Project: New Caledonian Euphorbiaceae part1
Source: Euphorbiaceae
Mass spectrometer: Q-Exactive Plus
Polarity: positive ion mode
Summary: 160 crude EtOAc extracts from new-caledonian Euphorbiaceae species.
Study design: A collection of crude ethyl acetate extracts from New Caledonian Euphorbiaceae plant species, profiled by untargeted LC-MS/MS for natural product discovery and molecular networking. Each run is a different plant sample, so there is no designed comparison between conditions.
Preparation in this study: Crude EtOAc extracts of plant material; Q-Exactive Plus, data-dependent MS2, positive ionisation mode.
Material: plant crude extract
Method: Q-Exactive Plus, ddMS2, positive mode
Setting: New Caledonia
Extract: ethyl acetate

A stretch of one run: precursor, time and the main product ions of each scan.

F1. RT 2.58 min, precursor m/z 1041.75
1040.7455;0.809
1041.7478;1.000

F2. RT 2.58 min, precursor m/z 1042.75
1041.7484;1.000
1042.7509;0.694

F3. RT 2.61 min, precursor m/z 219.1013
129.0698;0.137
131.0854;0.302
141.0697;0.151
157.0646;0.183
158.0723;0.067
159.0803;0.305
159.1164;0.040
169.0644;0.143
170.0724;0.053
174.0673;0.490
175.0745;0.124
186.0672;0.111
189.0907;1.000
190.0939;0.104
191.1063;0.057
191.1427;0.094
201.0907;0.389
202.0938;0.053
219.1013;0.423

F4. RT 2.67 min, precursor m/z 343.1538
114.0914;0.225
131.0491;0.077
133.0647;0.074
137.0595;0.393
151.0752;0.204
161.0594;1.000
162.0635;0.071
163.0750;0.121
169.0648;0.091
175.0751;0.962
176.0792;0.074
177.0907;0.122
189.0907;0.086
201.0907;0.086
233.0957;0.179
235.0753;0.082
237.0892;0.104
261.0908;0.180
265.0854;0.411
265.1215;0.120
266.0910;0.096
267.1006;0.135
278.0929;0.094
284.1031;0.172
293.1170;0.329
294.1208;0.087
297.1116;0.703
298.1145;0.113
299.1275;0.513
300.1310;0.076
310.1183;0.168
311.1266;0.383
312.1326;0.072
325.1414;0.112
327.1215;0.225
343.1521;0.104

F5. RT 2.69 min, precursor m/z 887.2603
63.9508;0.046
83.0494;0.047
85.0286;0.041
111.0445;0.045
147.0438;1.000
148.0472;0.049
165.0546;0.056
271.0595;0.273
283.0593;0.142
313.0700;0.148
337.0706;0.090
379.0807;0.040

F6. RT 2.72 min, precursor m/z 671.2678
147.0443;0.083
189.0524;1.000
190.0595;0.148
429.1529;0.137
444.1758;0.339
445.1805;0.066
671.2708;0.070

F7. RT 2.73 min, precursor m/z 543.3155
114.0919;0.040
203.0529;0.242
333.2399;0.044
363.2509;0.983
364.2547;0.134
381.2619;0.079
513.3049;0.073
543.3151;1.000

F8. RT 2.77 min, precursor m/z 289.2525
55.0548;0.114
57.0705;0.110
67.0547;0.178
69.0704;0.459
79.0547;0.126
81.0703;1.000
83.0859;0.169
93.0702;0.634
95.0858;0.627
97.1015;0.151
105.0701;0.193
107.0857;0.631
109.1013;0.515
111.0803;0.175
119.0856;0.288
121.1012;0.554
123.1167;0.460
133.1011;0.294
135.1166;0.414
145.1011;0.135
147.1169;0.226
149.1322;0.417
151.1115;0.114
153.0177;0.155
159.1162;0.146
161.1322;0.220
163.0390;0.196
163.1483;0.150
165.1275;0.131
175.1478;0.214
177.1272;0.151
177.1635;0.119
189.1630;0.137
203.1792;0.117
245.2257;0.136
289.2522;0.306

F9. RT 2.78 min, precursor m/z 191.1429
55.0548;0.023
61.0112;0.034
69.0340;0.112
69.0704;0.076
79.0546;0.038
81.0703;0.057
83.0496;0.120
83.0858;0.033
91.0545;0.032
93.0702;0.054
95.0858;0.067
97.0653;0.022
105.0698;0.052
105.9631;0.029
107.0494;0.023
107.0857;0.231
109.0650;0.056
109.1009;0.038
119.0857;0.069
121.0647;0.039
121.1012;0.131
131.0855;0.124
133.1011;0.210
134.1045;0.013
135.0803;0.122
135.1169;0.066
137.0958;0.020
145.1011;0.106
147.1166;0.058
149.0959;0.052
149.1324;0.082
158.1090;0.041
163.0750;0.030
173.0964;0.022
173.1324;0.154
191.1428;1.000

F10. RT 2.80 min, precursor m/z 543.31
114.0914;0.170
203.0525;0.133
307.1888;0.026
363.2501;0.592
364.2540;0.095
381.2615;0.065
513.3031;0.040
543.3135;1.000

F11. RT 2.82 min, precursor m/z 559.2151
114.0913;0.037
173.9924;0.017
206.0183;0.036
213.1255;0.020
214.1332;0.020
231.1362;0.018
351.0682;0.017
367.0631;0.092
369.0788;0.407
370.0821;0.036
375.1790;0.022
397.2569;0.020
544.1880;0.044
559.2153;1.000

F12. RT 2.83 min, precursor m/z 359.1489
107.0493;0.101
121.0285;0.465
125.0597;0.144
153.0544;0.174
181.0492;0.309
221.0959;0.151
225.0903;0.147
237.0905;0.139
238.0982;0.193
240.0778;0.377
249.0904;0.132
253.0855;1.000
253.1217;0.465
254.0917;0.249
255.1009;0.142
266.0931;0.142
267.1001;0.115
269.0804;0.116
270.0875;0.103
281.0808;0.183
281.1167;0.291
283.0959;0.332
284.1038;0.283
285.1114;0.139
298.1192;0.164
299.1270;0.399
300.0986;0.241
309.1113;0.222
313.1064;0.929
313.1431;0.613
314.1100;0.139
326.1141;0.101
327.1223;0.527
328.1279;0.119
331.1538;0.189
341.1373;0.154

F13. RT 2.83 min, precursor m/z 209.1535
69.0341;0.111
69.0705;0.057
81.0340;0.103
81.0705;0.066
93.0702;0.042
95.0495;0.066
95.0860;0.068
107.0858;0.158
109.0650;0.147
109.1015;0.048
119.0858;0.047
121.1014;0.160
123.0806;0.078
123.1166;0.076
133.1012;0.329
135.0804;0.105
137.0960;0.378
149.0596;0.048
149.0961;0.113
149.1323;0.115
151.1114;0.101
165.1273;1.000
166.1305;0.088
173.1317;0.047
191.1438;0.042
203.9387;0.068
209.1534;0.175

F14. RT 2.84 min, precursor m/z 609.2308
114.0915;0.070
363.1201;0.058
367.1148;0.043
379.1152;0.086
381.1301;0.062
382.1387;0.208
383.1453;0.089
394.1383;0.280
395.1415;0.051
397.1257;0.263
411.1403;0.072
412.1490;1.000
413.1530;0.167
425.1565;0.049
609.2294;0.186

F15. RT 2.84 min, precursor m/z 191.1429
55.0549;0.100
67.0547;0.054
69.0340;0.414
69.0704;0.105
79.0547;0.411
81.0703;0.590
83.0496;0.186
85.0651;0.051
91.0545;0.062
93.0703;0.184
95.0857;0.087
97.0651;0.062
105.0699;0.092
107.0493;0.438
107.0857;0.966
108.0890;0.059
109.0649;0.064
109.1014;0.088
119.0857;0.084
121.0648;0.116
121.1012;0.257
123.0801;0.046
131.0853;0.176
133.1011;0.902
134.1045;0.083
135.0802;0.196
135.1164;0.084
137.0960;0.337
145.1007;0.089
147.1168;0.103
149.0957;0.089
149.1323;0.218
158.1088;0.070
163.1479;0.053
173.1323;0.344
191.1428;1.000

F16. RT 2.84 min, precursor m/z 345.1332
111.0442;0.229
114.0913;0.111
139.0388;0.232
161.0597;0.069
167.0340;0.134
188.0835;0.097
198.0672;0.124
211.0757;0.103
224.0834;0.056
235.0748;0.064
238.0983;0.140
239.0699;0.226
239.1061;0.300
241.0859;0.088
243.0655;0.103
252.0787;0.078
253.0841;0.066
253.1214;0.085
256.0732;0.119
267.0651;0.071
267.1011;0.448
268.0723;0.206
268.1063;0.090
269.0804;0.312
271.0959;0.132
271.1324;0.078
284.1039;0.192
285.1095;0.068
286.0828;0.083
295.0945;0.076
296.1038;0.215
299.0915;1.000
299.1265;0.135
300.0954;0.132
313.1069;0.103
327.1221;0.114

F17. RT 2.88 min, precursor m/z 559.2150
96.0811;0.046
114.0914;1.000
209.1651;0.137
227.1753;0.061
228.1590;0.191
322.2481;0.042
367.0631;0.060
369.0797;0.295
396.2424;0.052
397.2514;0.045
559.2125;0.911

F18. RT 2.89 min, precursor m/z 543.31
65.8822;0.023
114.0913;0.053
203.0521;0.032
363.2497;0.311
364.2530;0.051
381.2614;0.042
513.3017;0.032
543.3132;1.000

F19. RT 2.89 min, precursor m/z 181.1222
55.0549;0.187
57.0705;0.115
67.0548;0.080
69.0703;0.066
79.0545;0.046
81.0702;0.123
83.0495;0.131
85.0650;0.066
93.0702;0.268
95.0495;0.058
95.0858;0.227
97.0651;0.094
105.0698;0.052
107.0856;0.383
109.0648;0.089
109.1012;0.096
111.0441;1.000
111.0804;0.099
113.0596;0.051
116.9718;0.054
117.0699;0.044
119.0855;0.049
121.0646;0.082
121.1011;0.118
123.0801;0.041
125.0596;0.651
125.0959;0.058
126.0632;0.042
135.0803;0.271
135.1166;0.348
139.0750;0.055
145.1010;0.282
153.1273;0.079
163.1114;0.257
174.9846;0.052
181.1220;0.799

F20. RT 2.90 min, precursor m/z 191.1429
55.0547;0.082
61.0111;0.106
69.0340;0.278
69.0703;0.120
79.0546;0.274
81.0701;0.437
83.0495;0.134
83.0856;0.082
93.0700;0.234
95.0857;0.199
105.0698;0.163
105.9630;0.098
107.0492;0.313
107.0856;0.852
109.0649;0.064
109.1012;0.158
119.0855;0.111
121.0646;0.139
121.1010;0.403
131.0855;0.240
133.1009;1.000
134.1043;0.072
135.0803;0.186
135.1167;0.203
137.0959;0.256
145.1007;0.169
147.1165;0.105
149.0957;0.095
149.1320;0.294
150.9509;0.083
158.1084;0.069
163.1479;0.065
173.1322;0.362
191.1426;0.947

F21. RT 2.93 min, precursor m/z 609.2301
114.0911;0.101
175.0356;0.073
363.1186;0.077
367.1159;0.043
379.1141;0.103
381.1343;0.056
382.1370;0.255
383.1449;0.110
394.1377;0.276
395.1398;0.072
397.1248;0.303
398.1272;0.042
411.1407;0.095
412.1481;1.000
413.1519;0.162
425.1536;0.070
609.2293;0.144

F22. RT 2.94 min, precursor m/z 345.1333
111.0441;0.223
114.0912;0.116
139.0387;0.232
160.0878;0.065
167.0336;0.107
188.0832;0.099
198.0678;0.136
207.0800;0.069
211.0750;0.091
238.0982;0.126
239.0702;0.195
239.1057;0.235
241.0853;0.092
243.0650;0.115
252.0773;0.072
253.0855;0.067
253.1215;0.091
256.0719;0.127
267.0659;0.083
267.1012;0.443
268.0724;0.216
268.1063;0.077
269.0802;0.251
271.0959;0.131
271.1324;0.081
284.0677;0.131
284.1034;0.208
286.0827;0.092
295.0957;0.088
296.1034;0.225
299.0563;0.065
299.0912;1.000
299.1268;0.161
300.0939;0.127
313.1062;0.121
327.1218;0.109

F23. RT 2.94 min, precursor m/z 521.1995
114.0914;0.022
137.0596;0.019
369.0787;0.458
370.0825;0.052
506.1755;0.130
507.1806;0.028
521.1990;1.000

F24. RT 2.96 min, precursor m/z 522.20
114.0914;0.122
369.0787;0.944
370.0822;0.310
371.0838;0.043
506.1752;0.250
507.1789;0.146
522.2022;1.000

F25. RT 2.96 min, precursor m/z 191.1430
57.0704;0.035
67.0548;0.084
69.0341;0.069
69.0704;0.081
71.0496;0.175
79.0547;0.043
81.0703;0.112
83.0496;0.047
83.0859;0.036
85.0651;0.088
91.0546;0.052
93.0702;0.114
95.0494;0.084
95.0858;0.139
97.0650;0.068
105.0701;0.140
105.9630;0.038
107.0857;0.456
109.0650;0.109
109.1013;0.581
119.0855;0.083
121.0647;0.105
121.1012;0.391
123.0804;0.118
131.0853;0.302
133.1010;0.324
135.0803;0.409
135.1166;0.075
145.1010;0.102
147.1165;0.185
149.0959;0.119
149.1324;0.183
158.1085;0.050
173.1322;0.468
174.1358;0.048
191.1428;1.000

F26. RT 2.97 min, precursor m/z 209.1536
57.0705;0.061
69.0340;0.044
69.0705;0.050
71.0496;0.052
81.0704;0.051
83.0495;0.056
95.0858;0.137
97.0652;0.046
107.0857;0.144
109.0649;1.000
109.1013;0.113
110.0680;0.059
121.0649;0.047
121.1012;0.115
123.0806;0.121
125.0958;0.042
131.0853;0.061
133.1010;0.107
135.0803;0.226
149.0595;0.051
149.0959;0.073
149.1322;0.092
151.1116;0.382
153.0908;0.052
165.1272;0.125
173.1322;0.105
185.9275;0.049
191.1428;0.369
192.1458;0.043
203.9380;0.130
209.1530;0.130

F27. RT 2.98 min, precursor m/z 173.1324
81.0701;0.027
105.0700;0.032
117.0702;0.033
119.0854;0.043
131.0854;0.621
132.0888;0.040
145.1010;0.161
149.9402;0.035
158.1088;0.158
173.1322;1.000

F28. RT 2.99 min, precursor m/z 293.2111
55.0548;0.286
57.0341;0.100
67.0547;0.560
69.0340;0.112
69.0704;0.294
79.0547;0.282
81.0703;0.983
83.0496;0.214
83.0860;0.218
91.0545;0.290
93.0704;0.352
95.0495;0.209
95.0858;0.526
105.0700;0.295
107.0491;0.112
107.0855;0.476
109.0651;0.279
109.1013;0.534
119.0857;0.827
121.1012;0.261
123.0807;0.155
131.0490;0.195
131.0856;0.214
133.1012;0.393
135.0804;0.269
135.1168;0.112
137.0960;0.250
145.1013;0.182
147.0439;1.000
147.1167;0.308
149.0231;0.101
149.0961;0.256
151.1116;0.111
159.1162;0.107
167.0334;0.625
275.1999;0.331

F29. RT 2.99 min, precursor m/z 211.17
55.0549;0.089
67.0547;0.090
69.0339;0.065
69.0704;0.168
71.0496;0.053
81.0339;0.042
81.0703;0.187
83.0496;0.172
83.0859;0.118
85.0650;0.056
93.0701;0.086
95.0491;0.040
95.0858;0.348
99.0806;0.057
105.0700;0.054
107.0857;0.191
109.0649;0.182
109.1013;1.000
110.0686;0.047
110.1047;0.062
111.0803;0.041
119.0856;0.194
121.1009;0.122
123.0805;0.112
123.1168;0.124
133.1010;0.229
135.1167;0.670
136.1198;0.062
137.0595;0.050
137.0958;0.190
149.1320;0.067
151.1113;0.133
151.1478;0.166
167.0697;0.041
175.1480;0.128
193.1587;0.123

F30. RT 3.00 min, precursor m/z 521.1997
64.0952;0.061
114.0916;0.033
167.0339;0.027
369.0789;0.456
370.0812;0.057
506.1761;0.139
507.1790;0.029
521.1990;1.000

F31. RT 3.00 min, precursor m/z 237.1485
55.9350;0.067
57.0704;0.042
63.8926;0.048
81.0703;0.085
83.0495;0.059
85.0286;0.043
93.0700;0.072
99.0443;0.085
107.0857;0.075
109.0650;0.105
119.0858;0.057
121.0649;0.113
121.1012;0.061
131.0855;0.089
133.1011;0.060
135.0803;0.109
135.1166;0.055
137.0595;0.138
139.0753;0.100
144.0934;0.042
149.1323;0.042
151.0753;0.062
153.0911;0.045
159.1166;0.622
160.1203;0.069
161.0961;0.064
163.0751;0.194
173.1324;0.050
177.1273;0.179
181.0856;0.439
183.9121;0.063
201.1275;0.043
201.9224;0.042
213.9225;0.090
219.1376;0.215
237.1482;1.000

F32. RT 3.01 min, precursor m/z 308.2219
67.0547;0.021
69.0703;0.014
79.0545;0.015
81.0338;0.014
81.0702;0.034
85.0287;0.015
93.0699;0.023
95.0858;0.027
107.0858;0.027
109.0649;0.015
109.1012;0.019
114.0914;0.017
119.0855;0.017
121.0649;0.024
121.1012;0.016
123.0803;0.015
131.0856;0.015
133.1009;0.016
135.0801;0.018
147.0438;0.131
290.2109;0.346
291.2189;0.031
308.2216;1.000

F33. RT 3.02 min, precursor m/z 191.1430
55.0549;0.050
69.0340;0.194
69.0705;0.096
71.0496;0.028
79.0546;0.076
81.0702;0.139
83.0495;0.100
83.0858;0.056
91.0546;0.030
93.0702;0.120
95.0858;0.185
97.0651;0.033
105.0700;0.068
107.0493;0.055
107.0857;0.381
109.0648;0.051
109.1013;0.238
119.0854;0.061
121.0647;0.064
121.1012;0.317
123.0805;0.042
131.0855;0.152
133.1010;0.463
134.1042;0.035
135.0803;0.208
135.1166;0.166
137.0959;0.074
145.1007;0.082
147.1166;0.108
149.0961;0.088
149.1323;0.179
158.1086;0.075
163.1482;0.046
173.1322;0.379
174.1355;0.037
191.1428;1.000

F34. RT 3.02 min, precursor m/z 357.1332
55.0185;0.184
131.0490;0.089
137.0596;1.000
151.0389;0.124
161.0596;0.258
162.0676;0.092
165.0544;0.404
175.0754;0.087
177.0544;0.156
203.0689;0.091
215.0697;0.128
219.0802;0.250
246.0671;0.105
247.0750;0.376
249.0906;0.147
251.1064;0.106
257.0593;0.138
261.0908;0.394
264.0779;0.179
265.0852;0.103
267.1014;0.089
274.0623;0.180
275.0697;0.260
277.0854;0.265
278.0922;0.139
279.1010;0.260
289.0855;0.504
290.0918;0.136
292.0716;0.103
294.0870;0.102
295.0944;0.100
306.0883;0.236
307.0960;0.531
308.1019;0.126
309.1111;0.093
321.1124;0.171

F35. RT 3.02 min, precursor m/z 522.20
114.0914;0.051
137.0598;0.043
193.1204;0.041
369.0789;0.995
370.0822;0.314
371.0849;0.048
506.1754;0.259
507.1786;0.137
522.2027;1.000

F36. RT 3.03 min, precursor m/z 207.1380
63.9977;0.089
69.0341;0.236
71.0497;0.741
81.0703;0.107
83.0496;0.074
85.0288;0.058
91.0545;0.068
93.0702;0.077
95.0496;0.069
95.0858;0.111
105.0700;0.140
107.0857;0.187
109.0650;0.256
109.1013;0.105
115.9643;0.059
119.0856;0.160
121.0649;0.207
121.1013;0.183
123.0443;0.064
123.0805;0.279
123.1168;0.076
133.0648;0.137
133.1013;0.111
135.1167;0.193
137.0960;1.000
138.0993;0.080
147.0804;0.068
147.1167;0.188
149.0959;0.267
161.1321;0.113
163.1115;0.422
165.1271;0.156
184.9689;0.098
189.1274;0.111
189.1636;0.130
207.1376;0.206

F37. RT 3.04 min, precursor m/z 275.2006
55.0549;0.178
57.0341;0.136
67.0548;0.291
69.0704;0.221
79.0547;0.225
81.0703;0.409
83.0496;0.052
83.0859;0.133
91.0546;0.356
93.0702;0.326
95.0859;0.366
105.0701;0.770
107.0494;0.120
107.0858;0.312
109.0650;0.091
109.1013;0.222
117.0701;0.117
119.0856;0.665
121.1012;0.255
123.0806;0.096
131.0855;0.252
133.1011;0.836
134.1043;0.082
135.0805;0.086
135.1169;0.167
145.1012;0.277
147.1169;0.651
149.0962;0.111
159.1167;0.256
161.1324;0.217
163.1115;0.158
173.1326;0.125
177.1274;0.048
239.1789;0.091
257.1896;0.118
275.2001;1.000

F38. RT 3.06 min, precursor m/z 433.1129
63.9989;0.136
85.0288;0.134
95.0493;0.045
105.0336;1.000
106.0367;0.044
114.0912;0.073
167.0336;0.215
177.0179;0.048
181.0489;0.132
191.0334;0.054
197.0440;0.053
205.0490;0.074
209.0436;0.052
215.0323;0.045
219.0643;0.066
221.0439;0.050
233.0442;0.096
247.0598;0.105
275.0544;0.089

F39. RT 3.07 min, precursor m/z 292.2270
55.0548;0.014
67.0547;0.016
69.0704;0.026
79.0545;0.016
81.0703;0.050
83.0858;0.014
93.0702;0.018
95.0857;0.036
105.0699;0.017
107.0858;0.028
109.0647;0.016
109.1011;0.025
119.0853;0.026
121.1011;0.016
125.0956;0.014
131.0490;0.020
135.0798;0.016
147.0440;0.014
149.0961;0.022
167.0340;0.014
274.2159;0.243
275.2219;0.028
292.2265;1.000

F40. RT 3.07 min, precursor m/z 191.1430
61.0111;0.034
63.9994;0.082
64.0029;0.034
69.0340;0.147
69.0703;0.079
79.0546;0.076
81.0702;0.128
83.0496;0.084
93.0700;0.087
95.0857;0.138
97.0649;0.038
105.0699;0.069
105.9633;0.066
107.0493;0.059
107.0855;0.301
109.0648;0.044
109.1013;0.140
119.0853;0.081
121.0644;0.055
121.1011;0.210
131.0854;0.151
133.1009;0.310
135.0802;0.177
135.1164;0.142
137.0958;0.033
145.1008;0.100
147.1165;0.094
149.0956;0.099
149.1320;0.105
150.9509;0.042
158.1086;0.051
163.0746;0.037
163.1113;0.046
163.1477;0.071
173.1321;0.362
191.1426;1.000
